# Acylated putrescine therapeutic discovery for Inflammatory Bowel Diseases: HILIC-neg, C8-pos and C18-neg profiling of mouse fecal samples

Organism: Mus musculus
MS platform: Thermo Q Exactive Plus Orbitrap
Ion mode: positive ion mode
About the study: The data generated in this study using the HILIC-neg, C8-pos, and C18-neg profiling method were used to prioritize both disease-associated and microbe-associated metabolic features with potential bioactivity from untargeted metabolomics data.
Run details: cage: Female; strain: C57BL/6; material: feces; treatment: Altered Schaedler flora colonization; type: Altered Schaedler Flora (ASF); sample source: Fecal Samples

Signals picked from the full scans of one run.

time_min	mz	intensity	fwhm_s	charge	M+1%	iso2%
3.76	1048.617	3.4e6	2	1	63	28
3.76	1053.572	3.1e6	2	1	69	26
3.76	384.274	1.9e6	3	1	28	-
3.76	554.245	2.3e6	4	1	28	-
3.76	383.326	1.8e6	3	1	23	-
3.79	254.211	1.4e6	5	-	-	-
3.79	228.196	2.0e7	3	1	13	1
3.79	242.211	3.4e6	3	-	-	-
3.79	560.262	2.0e6	10	-	-	-
3.81	258.206	5.2e6	3	1	13	-
3.81	342.264	2.2e6	4	1	23	-
3.81	256.227	1.5e6	5	-	-	-
3.81	274.274	8.5e6	3	1	18	2
3.82	572.400	1.2e7	4	1	32	7
3.82	430.316	3.3e6	3	1	27	6
3.84	567.317	2.8e6	3	1	37	8
3.84	300.289	1.9e6	7	1	22	-
3.84	221.190	2.8e6	3	1	17	-
3.84	381.311	1.8e6	6	1	23	-
3.85	277.180	2.5e6	3	1	17	-
3.85	355.263	1.7e6	3	1	24	-
3.85	426.321	1.7e7	3	1	26	4
3.85	431.276	9.0e6	3	1	27	4
3.85	391.284	6.4e6	3	1	27	4
3.85	373.273	4.0e6	3	1	27	4
3.85	221.117	3.6e6	3	1	13	-
3.86	494.347	4.1e6	3	1	30	5
3.86	386.290	2.5e6	3	1	23	-
3.86	288.289	3.9e7	6	1	19	2
3.87	296.219	7.2e6	3	1	15	2
3.87	242.211	3.2e6	4	1	15	-
3.88	239.161	2.8e6	5	1	14	-
3.88	230.248	3.7e6	6	-	-	-
3.89	410.290	4.2e6	3	1	27	-
3.89	513.318	1.5e6	4	1	30	-
3.89	297.242	2.2e6	3	1	21	-
3.89	337.235	2.1e6	6	1	21	-
3.90	279.231	1.7e6	3	1	21	-
3.90	244.263	2.7e6	8	1	17	-
3.91	368.279	8.8e6	3	1	22	3
